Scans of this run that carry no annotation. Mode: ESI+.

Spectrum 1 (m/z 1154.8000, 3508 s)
343.0927 (48), 404.3599 (24), 448.4680 (70), 498.5180 (38), 500.7207 (31), 523.6263 (43), 543.6939 (32), 564.4446 (49), 570.8438 (26), 593.5223 (50), 594.4611 (41), 656.3527 (33), 666.8612 (70), 667.9097 (77), 668.8778 (64), 813.9760 (100), 981.0306 (32), 993.0354 (35), 1040.9585 (26), 1119.1205 (42), 1137.1790 (61), 1137.9423 (31)

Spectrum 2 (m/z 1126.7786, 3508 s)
370.3243 (14), 428.4054 (12), 480.5327 (11), 482.5888 (9), 497.5163 (20), 512.7600 (17), 520.8014 (14), 537.1378 (13), 566.4238 (13), 603.8075 (11), 621.8129 (41), 622.7382 (14), 640.8729 (66), 716.8132 (9), 784.8606 (26), 801.1370 (24), 803.0018 (87), 964.7859 (100), 1008.3568 (12), 1093.0710 (45), 1095.1042 (16), 1109.1780 (47)

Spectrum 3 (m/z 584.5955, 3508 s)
394.6565 (6), 408.6506 (2), 454.7336 (5), 496.7301 (4), 510.7043 (4), 524.7028 (5), 529.6318 (10), 538.7519 (6), 548.8461 (4), 550.7720 (6), 565.7803 (4), 566.8005 (100), 567.7917 (5)

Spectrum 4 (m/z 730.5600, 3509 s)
184.2023 (2), 339.3850 (17), 340.3960 (23), 341.4022 (6), 390.3896 (81), 391.3956 (100), 392.3716 (31), 561.7864 (3), 588.6974 (2), 711.7651 (31), 712.7412 (20)

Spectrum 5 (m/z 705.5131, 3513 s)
94.8712 (3), 115.0268 (2), 117.0468 (3), 146.1544 (3), 184.0731 (100), 304.2383 (3), 311.8787 (2), 339.2864 (4), 340.2928 (12), 341.2952 (18), 342.2985 (12), 343.2957 (5), 443.0033 (3), 446.9878 (3), 565.5486 (4)

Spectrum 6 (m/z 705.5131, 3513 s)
184.1506 (32), 185.1287 (5), 285.9343 (2), 364.4075 (35), 365.4456 (74), 366.4179 (100), 367.4261 (61), 368.4250 (14), 563.7743 (11), 564.7600 (36), 565.7631 (78), 647.8290 (4), 648.7252 (4), 649.7655 (7), 650.7577 (9), 660.9984 (4), 661.6675 (21), 687.8135 (24), 688.7657 (31), 689.8406 (4)

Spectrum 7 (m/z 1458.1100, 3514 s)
339.4146 (10), 392.4402 (5), 587.8391 (9), 588.8225 (8), 589.8101 (11), 711.8629 (7), 712.6913 (4), 727.9144 (5), 728.8567 (58), 729.8258 (100), 730.7960 (53), 753.7910 (2), 755.7914 (4), 977.2274 (6), 978.1080 (15), 979.1002 (22), 1317.5404 (2)

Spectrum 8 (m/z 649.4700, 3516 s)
95.0856 (5), 97.1013 (5), 109.1010 (4), 252.2681 (6), 264.2683 (50), 265.2531 (24), 266.2560 (5), 282.2789 (55), 283.2819 (11), 300.2892 (79), 301.2930 (20), 349.3474 (4), 366.3697 (3), 481.2426 (10), 535.3345 (5), 536.3358 (46), 537.3416 (100), 592.3998 (8), 593.4031 (46), 630.6169 (15), 631.6205 (11), 649.4744 (4)

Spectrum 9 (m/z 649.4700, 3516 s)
300.3758 (4), 536.5245 (3), 537.5131 (7), 591.5903 (2), 592.6443 (28), 593.6033 (100), 594.6025 (2), 630.8119 (4), 631.8853 (4)

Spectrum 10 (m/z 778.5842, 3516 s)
388.4418 (18), 390.4678 (100), 391.4730 (8), 475.5006 (2), 637.7548 (6), 717.8452 (4), 760.7590 (20)

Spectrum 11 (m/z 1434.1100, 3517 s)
339.3820 (9), 390.4687 (23), 392.4058 (12), 562.7512 (9), 564.5842 (52), 565.7982 (14), 588.9034 (9), 591.8231 (16), 702.8387 (21), 703.8920 (33), 704.8486 (100), 705.8291 (30), 706.8325 (10), 728.9219 (36), 729.8562 (67), 730.7633 (98), 731.8110 (61), 732.8636 (35), 952.1710 (15), 953.1152 (53), 954.0714 (34), 954.9990 (15)

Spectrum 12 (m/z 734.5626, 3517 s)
184.1866 (100), 393.4840 (4), 592.7953 (11), 593.7726 (7), 647.6342 (7), 715.9255 (4), 716.8477 (4)

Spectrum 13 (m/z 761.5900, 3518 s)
184.1774 (100), 185.1775 (27), 186.1437 (3), 703.8354 (18), 743.8932 (10)

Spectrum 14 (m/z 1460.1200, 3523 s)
339.3807 (8), 390.4389 (23), 391.4809 (34), 392.4551 (30), 587.7411 (5), 588.8571 (17), 589.7322 (17), 590.7612 (5), 591.8259 (17), 617.7703 (13), 702.2061 (4), 728.8264 (28), 729.7845 (72), 730.7823 (100), 731.8510 (56), 732.7830 (24), 733.9089 (4), 978.1698 (8), 979.0930 (11), 980.0194 (26), 981.1681 (18), 1441.4147 (40)

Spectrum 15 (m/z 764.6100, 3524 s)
184.1787 (100), 185.1160 (30), 186.1499 (10)

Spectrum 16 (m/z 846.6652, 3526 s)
104.1071 (51), 106.9196 (2), 141.9834 (2), 184.0731 (100), 248.1165 (2), 260.1070 (3), 305.9380 (3), 385.3056 (2), 488.4899 (2), 584.2132 (2), 622.2033 (2), 661.6025 (6), 846.6567 (18)

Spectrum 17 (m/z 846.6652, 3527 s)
184.1281 (5), 659.8989 (16), 660.8855 (15), 661.8707 (100), 705.9038 (5), 787.9532 (4), 788.8994 (30), 829.0497 (17), 830.0409 (3)

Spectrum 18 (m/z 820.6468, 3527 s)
104.1071 (6), 184.0732 (100), 185.0770 (3), 246.0885 (4), 255.2316 (31), 283.2630 (29), 311.2945 (30), 679.5599 (2), 820.6412 (6)

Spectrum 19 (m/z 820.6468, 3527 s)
184.1119 (30), 184.9534 (4), 246.3120 (4), 506.4906 (3), 538.6470 (3), 554.5294 (3), 556.6268 (4), 633.9143 (11), 634.8434 (11), 635.8057 (61), 637.8434 (3), 679.7996 (100), 680.7561 (3), 747.1127 (4), 760.7897 (4), 761.8086 (30), 762.9180 (29), 765.5001 (3), 777.8209 (12), 786.0134 (4), 802.8861 (86), 803.9496 (10)

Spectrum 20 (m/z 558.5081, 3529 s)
204.1441 (3), 219.1686 (8), 258.9487 (2), 285.3213 (63), 286.3090 (3), 313.3393 (62), 440.7464 (6), 441.6518 (17), 499.6086 (2), 500.7405 (3), 501.9604 (2), 502.7668 (5), 521.7778 (2), 523.6126 (100), 539.7577 (33), 540.7880 (58), 541.7376 (71)

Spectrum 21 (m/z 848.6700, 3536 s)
184.2253 (100), 185.2181 (8), 246.2352 (14), 290.3057 (6), 310.6796 (9), 605.8506 (7), 661.0157 (8), 661.8630 (8), 662.9046 (7), 663.9248 (9), 665.8741 (14), 668.9668 (5), 747.2377 (5), 763.8386 (6), 788.8264 (6), 789.8557 (49), 790.9557 (81), 806.4764 (5), 813.8245 (5), 814.9000 (5), 830.9762 (59), 832.0442 (19)

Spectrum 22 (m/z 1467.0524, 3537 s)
390.4483 (19), 587.9052 (15), 599.8796 (9), 720.8545 (27), 721.7792 (21), 728.7623 (100), 734.7736 (8), 740.3124 (25), 740.9822 (82), 742.8428 (8), 747.0276 (13), 747.8987 (26), 748.8713 (14), 762.0199 (18), 766.8928 (35), 951.0626 (22), 1186.1267 (9), 1203.1830 (8), 1408.2206 (10), 1425.5543 (8), 1450.6567 (11), 1451.7294 (10)

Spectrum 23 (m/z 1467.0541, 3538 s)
364.4325 (19), 386.4761 (16), 563.8698 (24), 645.2073 (12), 720.8979 (97), 721.9175 (46), 723.9975 (22), 735.2021 (26), 746.8678 (100), 747.9044 (55), 760.9950 (35), 761.8230 (14), 793.9790 (17), 814.1240 (18), 844.7216 (16), 928.9125 (13), 1049.4894 (16), 1159.1918 (62), 1197.2443 (13), 1306.2899 (14), 1449.5098 (22), 1450.7095 (26)

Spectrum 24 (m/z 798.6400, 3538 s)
184.0892 (99), 184.9204 (4), 655.7477 (6), 656.7983 (12), 657.7640 (100), 781.1893 (2)

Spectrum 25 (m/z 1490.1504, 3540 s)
339.4047 (18), 577.8729 (10), 629.8976 (10), 718.9166 (6), 728.7505 (14), 744.7762 (22), 745.8262 (11), 746.8210 (15), 758.9734 (5), 759.8661 (5), 762.9431 (29), 772.9708 (18), 787.3273 (12), 788.9010 (100), 884.9597 (7), 922.7416 (5), 1010.2051 (5), 1010.9022 (6), 1210.5397 (6), 1292.7113 (11), 1307.4998 (5), 1370.3289 (16)

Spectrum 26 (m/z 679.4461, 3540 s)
109.8486 (6), 114.1341 (6), 121.0988 (6), 184.0734 (29), 268.0755 (6), 322.1606 (6), 323.2581 (11), 449.3483 (6), 511.2868 (10), 541.1982 (7), 566.3458 (40), 567.3494 (100), 622.4120 (19), 623.4125 (68)

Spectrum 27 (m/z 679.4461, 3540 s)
538.8245 (12), 566.6452 (5), 567.6346 (7), 619.6174 (2), 621.8499 (4), 622.5980 (38), 623.6235 (100), 624.8979 (2), 633.9987 (3), 634.9500 (4), 644.7059 (3), 660.8417 (7), 661.7372 (17), 662.6376 (5), 664.6583 (4)

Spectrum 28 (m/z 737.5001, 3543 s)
125.0016 (4), 143.1309 (3), 184.0731 (100), 185.0764 (32), 186.0772 (17), 198.8033 (4), 292.2999 (51), 293.3041 (7), 324.9341 (3), 330.3854 (4), 368.3705 (4), 472.1713 (3), 555.6819 (4), 570.4219 (4), 703.5433 (4), 730.2266 (4)

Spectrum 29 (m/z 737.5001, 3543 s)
184.1280 (100), 185.1627 (52), 186.2321 (22), 524.6532 (13), 582.7593 (7), 589.9150 (8), 590.8146 (23), 591.6703 (9), 596.8919 (9), 612.7776 (36), 613.9130 (20), 639.7056 (11), 662.8075 (7), 676.7683 (11), 677.7517 (17), 678.8950 (9), 680.3859 (9), 681.6719 (23), 690.9073 (8), 702.7323 (7), 718.9705 (14), 719.7922 (46)

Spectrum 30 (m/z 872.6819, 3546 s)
184.1981 (15), 312.2394 (3), 497.7420 (3), 503.3634 (3), 561.7094 (3), 617.8815 (3), 627.7292 (5), 685.7896 (11), 686.9412 (20), 687.9158 (100), 689.8088 (5), 698.9885 (3), 730.5631 (3), 751.9011 (6), 761.0865 (4), 772.7697 (3), 796.8390 (3), 813.2129 (8), 814.0051 (10), 814.9554 (63), 854.9519 (26), 855.9056 (3)

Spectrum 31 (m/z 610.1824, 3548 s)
149.0450 (16), 167.0555 (6), 221.0844 (25), 225.0429 (3), 239.0950 (16), 281.0514 (12), 285.0099 (29), 299.0620 (23), 344.9770 (5), 355.0702 (100), 373.0813 (2), 400.9853 (9), 415.0368 (10), 418.9958 (9), 489.0564 (2)

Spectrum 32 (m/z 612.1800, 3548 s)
149.0449 (23), 167.0553 (8), 221.0843 (28), 222.0848 (9), 223.0807 (11), 239.0947 (19), 241.0912 (8), 281.0508 (12), 283.0483 (8), 285.0096 (28), 286.0097 (12), 287.0067 (19), 299.0617 (21), 300.0620 (9), 301.0589 (15), 355.0700 (65), 356.0706 (43), 357.0676 (100), 402.9828 (12), 417.0347 (11), 420.9927 (10), 555.3956 (9)

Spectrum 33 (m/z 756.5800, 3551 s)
95.0853 (4), 109.1021 (3), 123.1171 (2), 146.9818 (5), 184.0732 (61), 291.2658 (4), 292.3030 (3), 354.1319 (2), 365.3049 (56), 366.3081 (100), 367.3114 (61), 379.1360 (2), 390.2737 (8), 391.2794 (16), 392.2818 (7), 413.9787 (2), 434.4720 (2), 436.5083 (3), 573.4782 (3), 649.5274 (2), 686.3594 (3), 738.5748 (4)

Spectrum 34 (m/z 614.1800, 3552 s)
149.0449 (58), 151.0415 (32), 167.0554 (22), 221.0841 (39), 222.0845 (20), 223.0807 (40), 239.0949 (23), 241.0907 (20), 283.0489 (22), 285.0095 (49), 286.0095 (39), 287.0065 (100), 288.0067 (33), 289.0048 (21), 299.0612 (19), 301.0587 (42), 356.0703 (31), 357.0674 (94), 358.0675 (40), 359.0652 (53), 402.9826 (18), 404.9793 (18)

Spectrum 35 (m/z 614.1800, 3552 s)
221.2626 (3), 223.2353 (3), 269.1644 (2), 281.2804 (2), 282.1393 (2), 283.2028 (5), 284.2481 (2), 355.2796 (21), 356.2702 (36), 357.2451 (100), 358.2313 (62), 359.2529 (61), 372.2973 (2), 373.2633 (6), 374.2804 (4), 375.3001 (4), 557.7430 (3), 580.4347 (4), 581.3491 (11), 595.9670 (8), 596.8160 (2), 597.4411 (7)

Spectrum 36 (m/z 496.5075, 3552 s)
167.1962 (13), 184.1540 (3), 185.1891 (3), 186.1462 (2), 408.7497 (3), 417.7092 (3), 422.6659 (14), 426.7410 (4), 436.8096 (3), 440.4702 (30), 443.6573 (24), 451.5019 (2), 460.0922 (2), 462.2861 (12), 464.6703 (2), 466.8120 (6), 468.2147 (2), 478.7382 (75), 479.6755 (100), 480.4718 (2)

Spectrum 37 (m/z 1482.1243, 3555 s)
365.4473 (24), 390.3675 (64), 391.4079 (15), 392.3733 (3), 587.8060 (6), 588.8033 (3), 613.7061 (7), 614.8499 (12), 710.8718 (4), 728.7598 (72), 729.7596 (62), 730.7400 (8), 746.8981 (3), 754.7559 (100), 755.8730 (96), 977.1255 (21), 978.1573 (29), 979.3009 (4), 1003.2347 (4), 1004.1249 (6), 1418.1704 (3), 1424.6636 (6)

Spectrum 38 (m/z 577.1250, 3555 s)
221.1855 (57), 221.9456 (5), 281.1918 (33), 282.0956 (5), 295.3495 (5), 341.2876 (10), 355.1876 (68), 415.2863 (47), 489.1799 (24), 503.8225 (5), 517.8095 (6), 519.7028 (4), 520.7690 (10), 521.6598 (16), 533.2734 (5), 534.8320 (4), 540.8365 (5), 541.8730 (11), 546.8392 (11), 558.7542 (100), 559.7391 (97), 560.7041 (10)

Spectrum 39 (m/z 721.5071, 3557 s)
184.1237 (100), 185.0677 (25), 186.0734 (5), 579.9685 (5), 580.7106 (39), 581.7389 (24), 582.5128 (2), 663.6418 (27), 665.6394 (4), 676.6436 (5), 677.7435 (4), 703.8921 (4), 704.9042 (4), 705.6927 (6)

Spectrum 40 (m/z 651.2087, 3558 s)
302.3055 (6), 407.4897 (7), 459.4457 (10), 476.4673 (9), 505.7332 (10), 520.6395 (6), 538.5826 (9), 565.7741 (10), 587.9604 (6), 589.7399 (6), 591.8387 (23), 593.8422 (15), 594.6535 (25), 595.6241 (86), 596.4532 (6), 604.9019 (6), 605.7809 (10), 615.4875 (24), 623.7990 (12), 632.8406 (74), 633.7390 (100), 634.8149 (11)

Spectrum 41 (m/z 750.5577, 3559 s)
164.1393 (2), 386.4778 (3), 412.4628 (3), 414.4856 (3), 587.8721 (4), 607.7801 (5), 608.8094 (5), 609.7740 (15), 627.8135 (5), 653.0593 (4), 663.6141 (21), 690.6259 (3), 707.0690 (4), 707.7433 (100), 732.8680 (3)

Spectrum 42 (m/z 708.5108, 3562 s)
439.2031 (5), 495.2655 (69), 551.3284 (100), 607.3908 (57), 663.4536 (12)

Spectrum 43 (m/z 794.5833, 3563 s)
100.8777 (5), 103.1244 (5), 133.8993 (5), 146.9810 (7), 164.0080 (7), 184.0733 (100), 185.0750 (5), 229.1478 (4), 256.9764 (6), 410.0712 (6), 481.6576 (5), 487.5416 (6), 487.5840 (5), 495.2469 (15), 558.5813 (5), 589.5526 (7), 617.4651 (6), 653.5361 (19), 676.3000 (5)

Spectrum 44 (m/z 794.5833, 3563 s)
184.1669 (17), 378.6823 (2), 470.3825 (4), 498.4988 (3), 521.9389 (3), 609.8594 (4), 611.8608 (4), 614.8557 (4), 637.2185 (2), 651.9478 (11), 652.9094 (5), 653.8625 (57), 663.5665 (8), 691.6378 (3), 724.0876 (3), 735.8258 (100), 750.7561 (5), 751.8102 (52), 752.7582 (5), 758.7405 (4), 759.7964 (2), 776.5731 (10)

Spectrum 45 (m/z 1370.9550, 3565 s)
334.1718 (9), 454.6902 (7), 492.8620 (7), 584.9850 (14), 602.8294 (9), 616.4480 (8), 653.4050 (10), 708.6143 (16), 739.4871 (7), 788.9196 (100), 790.1113 (26), 883.7140 (9), 952.2347 (8), 971.9594 (8), 1052.4017 (7), 1063.5021 (7), 1191.2773 (12), 1247.5465 (9), 1278.3290 (11), 1319.6298 (9), 1338.2988 (8), 1345.8772 (85)

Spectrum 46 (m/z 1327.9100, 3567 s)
327.2397 (4), 329.3401 (4), 439.3951 (7), 440.4116 (5), 495.4801 (27), 496.4374 (33), 497.5830 (9), 546.8873 (3), 551.5750 (7), 552.5237 (29), 553.3157 (6), 606.6253 (3), 607.7518 (10), 608.7528 (23), 609.6693 (29), 663.0956 (3), 663.8486 (63), 664.7817 (100), 665.6389 (73), 774.3293 (3), 868.2750 (3), 954.4177 (3)

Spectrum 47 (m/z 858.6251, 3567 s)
195.1205 (100), 228.2300 (3), 246.2581 (32), 496.7854 (5), 592.7485 (3), 618.7081 (3), 642.2428 (2), 655.9454 (3), 673.1721 (4), 673.9581 (52), 799.0422 (3), 800.1552 (5), 803.9279 (4), 815.2085 (5), 825.1267 (2), 839.9823 (2), 840.7280 (4)

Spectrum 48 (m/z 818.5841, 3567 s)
156.1383 (100), 184.0732 (36), 185.0767 (14), 186.0776 (13), 187.0807 (2), 327.0700 (2)

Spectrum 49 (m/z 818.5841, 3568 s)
184.1416 (16), 185.2097 (6), 186.0943 (4), 607.6428 (8), 631.8421 (5), 633.0529 (5), 633.7839 (97), 634.6610 (3), 663.6477 (100), 664.6232 (4), 677.7961 (6), 720.8855 (3), 761.7776 (3), 775.8416 (5), 800.8823 (4)

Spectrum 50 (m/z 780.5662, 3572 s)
306.1075 (8), 388.4467 (4), 389.6613 (8), 393.3992 (8), 474.3334 (3), 625.6813 (4), 639.8559 (100), 653.0328 (4), 656.7828 (4), 658.1088 (4), 663.7780 (15), 664.8115 (8), 665.6400 (4), 666.7410 (9), 703.8590 (4), 704.6307 (3), 720.8418 (4), 721.7002 (4), 722.9413 (4), 725.5446 (4), 737.8210 (3), 762.8582 (17)

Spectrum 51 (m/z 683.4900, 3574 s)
196.9905 (18), 212.2430 (18), 222.0818 (14), 270.2177 (10), 323.0216 (10), 324.6740 (23), 346.3812 (8), 348.8387 (13), 371.9551 (9), 377.8528 (10), 496.8167 (8), 519.2241 (9), 530.2517 (9), 545.2649 (32), 546.5369 (37), 565.3398 (8), 580.8077 (9), 591.6017 (10), 596.6059 (11), 650.3806 (9), 664.8372 (100), 665.9863 (47)

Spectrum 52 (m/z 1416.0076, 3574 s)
326.0154 (12), 375.9020 (15), 600.5981 (44), 657.1271 (21), 687.8301 (20), 708.8799 (14), 842.4814 (16), 965.1326 (23), 1010.5491 (17), 1018.7441 (13), 1021.8267 (24), 1067.0162 (40), 1070.1018 (15), 1137.3917 (54), 1153.8308 (12), 1212.6024 (25), 1252.3414 (12), 1259.4985 (13), 1299.0337 (17), 1346.9674 (14), 1374.5479 (71), 1377.2271 (100)

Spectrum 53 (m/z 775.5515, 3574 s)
120.9666 (7), 124.9999 (3), 164.0083 (10), 184.0733 (100), 185.0780 (3), 186.0781 (2), 255.2321 (11), 283.2633 (30), 311.2944 (13), 467.2507 (2), 496.2369 (2), 613.5497 (3), 635.5359 (4), 733.5219 (5)

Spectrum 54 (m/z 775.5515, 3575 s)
164.0521 (3), 184.2016 (40), 185.2126 (2), 283.3271 (40), 311.3633 (15), 386.4061 (2), 467.4265 (4), 485.2738 (3), 524.6322 (2), 577.8206 (3), 591.7506 (13), 607.7036 (2), 633.8103 (4), 634.8904 (3), 635.8281 (20), 653.8489 (6), 663.6335 (34), 664.6642 (3), 733.7349 (100), 758.6172 (5), 759.8923 (2)

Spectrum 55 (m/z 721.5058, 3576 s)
134.0078 (4), 184.1620 (100), 201.1048 (3), 211.2399 (5), 295.0969 (5), 349.2684 (6), 379.7173 (8), 408.9141 (21), 479.5243 (17), 496.4095 (7), 573.8013 (4), 579.6866 (6), 580.8477 (28), 595.0443 (4), 613.2665 (4), 658.2109 (6), 663.6272 (18), 664.8147 (5), 665.5398 (5), 697.8156 (3), 706.9116 (14), 713.2449 (4)

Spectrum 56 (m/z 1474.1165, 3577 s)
364.3834 (9), 365.4377 (4), 390.4085 (7), 392.3935 (6), 394.1969 (2), 587.7988 (5), 588.8583 (4), 605.7412 (100), 606.7867 (86), 631.8090 (4), 711.9342 (2), 727.2007 (2), 728.7445 (33), 729.7943 (42), 744.9634 (2), 746.7484 (60), 747.8218 (48), 969.0828 (4), 969.9861 (8), 995.0764 (4), 996.2000 (6), 998.1932 (6)

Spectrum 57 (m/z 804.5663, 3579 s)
605.8563 (3), 607.6782 (4), 619.9140 (3), 663.6794 (100), 664.3705 (6), 745.8977 (2), 746.8010 (16), 755.3668 (10), 786.8740 (3)

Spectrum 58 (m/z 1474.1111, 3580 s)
364.4001 (4), 365.3617 (4), 390.4721 (8), 392.4555 (6), 587.7578 (5), 605.7518 (100), 606.8449 (2), 710.8654 (3), 727.6578 (2), 728.7867 (48), 746.7465 (63), 772.6694 (3), 969.0421 (10), 995.1237 (6), 997.1755 (4)

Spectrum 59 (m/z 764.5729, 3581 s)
184.1170 (87), 185.0939 (41), 186.0233 (9), 236.2488 (25), 450.4687 (4), 479.4650 (8), 483.7384 (5), 573.0067 (8), 579.8572 (23), 583.9867 (14), 584.8710 (92), 585.8110 (6), 586.8959 (6), 602.7905 (10), 607.5629 (3), 609.6912 (17), 663.5530 (49), 664.6345 (35), 665.6936 (100), 685.8466 (5), 706.8112 (9), 746.9005 (4)

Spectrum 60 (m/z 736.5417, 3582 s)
143.1575 (4), 184.0732 (74), 185.0765 (20), 186.0771 (6), 211.2076 (4), 227.2009 (5), 266.2841 (100), 292.2997 (74), 371.1163 (4), 400.8802 (4), 427.0421 (4), 495.2774 (14), 496.2641 (12), 551.3350 (10), 590.6451 (4), 605.5428 (5), 607.3735 (7), 679.9918 (4), 727.5713 (4)

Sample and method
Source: Homo sapiens
Instrument: LTQ Orbitrap Velos
Preparation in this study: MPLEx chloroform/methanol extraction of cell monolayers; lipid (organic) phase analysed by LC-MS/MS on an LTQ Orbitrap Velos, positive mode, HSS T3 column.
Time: 24 h
Method: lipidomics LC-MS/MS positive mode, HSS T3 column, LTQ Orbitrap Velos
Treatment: icMERS-CoV infection
Material: primary human airway epithelial cells
Study: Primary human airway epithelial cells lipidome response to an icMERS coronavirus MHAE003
